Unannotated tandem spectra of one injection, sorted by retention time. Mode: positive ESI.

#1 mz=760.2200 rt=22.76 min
{"peaks": [[281.0513, 100], [149.0450, 96], [299.0619, 78], [221.0846, 59], [341.0178, 49], [359.0286, 47], [343.0158, 41], [417.0354, 40], [283.0486, 39], [225.0432, 38], [282.0516, 37], [361.0264, 36], [301.0591, 36], [355.0703, 35]]}

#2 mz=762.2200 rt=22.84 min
{"peaks": [[638.5853, 100], [184.0736, 39], [149.0452, 16], [283.0489, 13], [146.9820, 13], [301.0593, 12], [281.0518, 11], [343.0161, 9], [294.3156, 9], [361.0271, 8], [357.0679, 8], [221.0846, 8], [299.0618, 8], [282.0526, 8]]}

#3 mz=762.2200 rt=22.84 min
{"peaks": [[638.6786, 100], [505.1346, 14], [507.1593, 13], [283.0580, 13], [506.1832, 11], [431.1622, 8], [281.0525, 7], [282.0670, 6], [433.1194, 5], [432.1208, 4], [184.0581, 4], [430.1445, 4], [504.1768, 3], [744.9541, 3]]}

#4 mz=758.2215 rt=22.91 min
{"peaks": [[184.0736, 100], [281.0515, 98], [299.0622, 79], [149.0451, 70], [341.0182, 67], [359.0291, 62], [415.0374, 51], [355.0705, 47], [221.0846, 46], [225.0434, 34], [344.9773, 21], [239.0953, 18], [147.0658, 16], [285.0098, 15]]}

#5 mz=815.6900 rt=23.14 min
{"peaks": [[184.0848, 100], [797.7869, 27], [185.0808, 26], [186.0511, 8]]}

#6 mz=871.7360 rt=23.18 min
{"peaks": [[688.6494, 100], [812.7189, 56], [813.7226, 28], [853.9523, 15], [853.2682, 13], [689.5684, 13], [854.6945, 10], [811.7346, 8], [687.6915, 8], [863.5919, 6], [779.7578, 6], [709.5828, 5], [836.8383, 5], [569.4513, 4]]}

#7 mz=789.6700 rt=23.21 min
{"peaks": [[184.0577, 100], [185.0278, 17], [770.7119, 16], [771.6888, 7]]}

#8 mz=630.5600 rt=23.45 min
{"peaks": [[412.3871, 100], [612.6679, 91], [413.3928, 86], [441.4171, 69], [440.4508, 67], [411.4212, 41], [264.2922, 34], [439.5093, 24], [384.3425, 22], [385.3438, 18], [383.4485, 14], [600.6902, 8], [469.4760, 4], [468.4242, 4]]}

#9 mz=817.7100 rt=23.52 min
{"peaks": [[184.0430, 100], [185.0243, 25], [799.7478, 13], [186.0621, 8], [798.6868, 3]]}

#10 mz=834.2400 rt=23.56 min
{"peaks": [[355.0707, 100], [281.0515, 66], [221.0848, 64], [357.0683, 64], [149.0451, 58], [356.0714, 57], [299.0623, 50], [285.0100, 37], [225.0433, 31], [632.6348, 28], [239.0955, 27], [341.0180, 27], [359.0287, 23], [417.0361, 23]]}

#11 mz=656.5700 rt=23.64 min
{"peaks": [[356.3516, 100], [467.4859, 91], [357.3223, 74], [466.5134, 61], [355.3870, 54], [495.4908, 53], [639.6749, 41], [494.5182, 26], [638.7609, 21], [465.5070, 16], [493.5111, 8]]}

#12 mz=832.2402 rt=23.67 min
{"peaks": [[355.0706, 100], [221.0847, 44], [281.0515, 43], [184.0736, 38], [299.0622, 35], [149.0452, 30], [285.0100, 24], [341.0182, 24], [415.0372, 23], [359.0291, 20], [225.0432, 19], [239.0954, 16], [400.9850, 11], [266.9998, 8]]}

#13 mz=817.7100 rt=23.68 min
{"peaks": [[184.0740, 100], [185.0464, 27], [817.7134, 20], [799.7292, 15], [186.0240, 9], [659.5132, 7], [761.7144, 5]]}

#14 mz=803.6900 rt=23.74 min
{"peaks": [[184.0875, 100], [185.0400, 16], [784.8472, 16], [785.7907, 7]]}

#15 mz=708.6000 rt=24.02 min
{"peaks": [[691.6780, 100], [690.6719, 63], [412.4019, 62], [490.4782, 40], [673.6920, 37], [518.5314, 37], [411.3969, 35], [491.4868, 34], [413.4017, 33], [519.4988, 32], [672.7017, 18], [489.4739, 13], [517.5167, 10], [462.4413, 8]]}

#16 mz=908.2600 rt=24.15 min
{"peaks": [[355.0707, 100], [221.0847, 81], [341.0182, 71], [149.0452, 66], [359.0289, 55], [281.0512, 49], [225.0433, 47], [357.0687, 47], [299.0623, 42], [356.0716, 40], [343.0165, 36], [342.0183, 31], [361.0269, 30], [239.0952, 25]]}

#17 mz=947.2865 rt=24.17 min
{"peaks": [[911.8557, 100], [929.7643, 100], [928.7763, 93], [815.8187, 78], [837.7385, 59], [708.5054, 57], [888.7943, 55], [886.8400, 51], [709.5254, 39], [864.8740, 38], [887.7157, 35], [908.4562, 30], [889.7756, 27], [646.7942, 25]]}

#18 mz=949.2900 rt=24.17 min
{"peaks": [[864.0358, 100], [837.8900, 71], [865.0005, 64], [931.9610, 64], [931.1305, 64], [888.7955, 47], [889.7774, 38], [912.9442, 30], [838.8986, 27], [817.8717, 23], [868.1867, 22], [677.6803, 20], [904.6003, 18], [819.7328, 16]]}

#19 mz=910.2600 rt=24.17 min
{"peaks": [[357.0685, 100], [221.0845, 88], [149.0450, 75], [343.0161, 67], [361.0263, 66], [355.0706, 65], [225.0436, 54], [341.0171, 52], [356.0704, 52], [281.0514, 43], [342.0181, 42], [360.0293, 40], [359.0304, 38], [283.0486, 37]]}

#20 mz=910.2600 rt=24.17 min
{"peaks": [[431.0651, 100], [357.0615, 53], [430.0936, 46], [432.0740, 44], [429.0447, 42], [433.0751, 32], [355.1011, 30], [356.0701, 29], [892.9957, 25], [358.0748, 17], [343.0007, 17], [359.0219, 12], [340.9556, 12], [281.0659, 9]]}

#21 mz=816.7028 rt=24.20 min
{"peaks": [[184.0205, 100], [799.7811, 34], [185.0510, 32], [186.0581, 11]]}

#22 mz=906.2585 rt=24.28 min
{"peaks": [[184.0737, 100], [355.0706, 75], [341.0182, 62], [221.0847, 55], [359.0291, 52], [281.0514, 39], [149.0451, 38], [225.0434, 32], [299.0622, 32], [285.0098, 22], [429.0892, 21], [239.0952, 21], [415.0377, 13], [400.9856, 12]]}

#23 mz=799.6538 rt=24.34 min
{"peaks": [[184.0736, 100], [185.0772, 14], [264.2690, 5], [265.2725, 4], [125.0000, 4]]}

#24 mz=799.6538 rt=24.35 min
{"peaks": [[799.6423, 100], [739.6508, 38], [184.0462, 24], [781.7234, 24], [740.7090, 14], [658.6838, 12], [780.7989, 10], [461.3381, 8], [615.7250, 6], [460.4107, 6], [782.5214, 6], [738.7631, 5], [547.3983, 4], [764.7593, 4]]}

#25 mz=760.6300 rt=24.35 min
{"peaks": [[184.0736, 100], [464.3821, 14], [463.3712, 13], [462.3663, 12], [599.4949, 12], [465.3857, 9], [598.4972, 5], [461.3664, 4], [133.0862, 4], [185.0769, 4], [109.1014, 4], [127.1114, 3]]}

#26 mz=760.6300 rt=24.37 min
{"peaks": [[743.6935, 100], [742.7692, 27], [599.5538, 16], [463.4402, 15], [464.4636, 15], [462.4262, 13], [598.5662, 11], [465.4595, 11], [725.6958, 8], [461.4340, 7], [184.0767, 4], [742.1035, 4]]}

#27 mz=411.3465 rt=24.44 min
{"peaks": [[183.1963, 100], [155.1565, 90], [95.1021, 40], [109.1337, 33], [211.2472, 13], [137.1378, 11], [127.1122, 10], [123.1601, 8], [165.2018, 7], [393.3355, 6], [81.1028, 4]]}

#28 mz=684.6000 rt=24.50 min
{"peaks": [[384.3970, 100], [495.4966, 64], [494.5253, 64], [385.3708, 56], [383.4000, 55], [666.7499, 45], [667.6938, 32], [466.4754, 30], [467.4661, 29], [523.5218, 22], [493.5610, 19], [522.5644, 18], [465.4695, 12], [521.5886, 4]]}

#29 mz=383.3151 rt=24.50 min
{"peaks": [[155.1257, 100], [183.2087, 67], [127.1157, 47], [95.1090, 39], [109.1333, 30], [81.1097, 16], [137.1198, 10], [165.1743, 6], [123.1378, 5], [365.3164, 4]]}

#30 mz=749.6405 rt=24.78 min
{"peaks": [[689.6509, 100], [731.7220, 83], [431.3254, 42], [732.5657, 41], [713.5870, 40], [691.5069, 34], [430.3278, 32], [731.0120, 26], [688.8495, 26], [722.7071, 20], [625.5658, 18], [619.5402, 17], [283.2669, 17], [705.5173, 16]]}

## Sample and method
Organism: Homo sapiens
Acquired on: LTQ Velos ETD
Material: blood plasma
Clinical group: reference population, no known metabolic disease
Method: LC-MS/MS lipidomics positive mode
Study: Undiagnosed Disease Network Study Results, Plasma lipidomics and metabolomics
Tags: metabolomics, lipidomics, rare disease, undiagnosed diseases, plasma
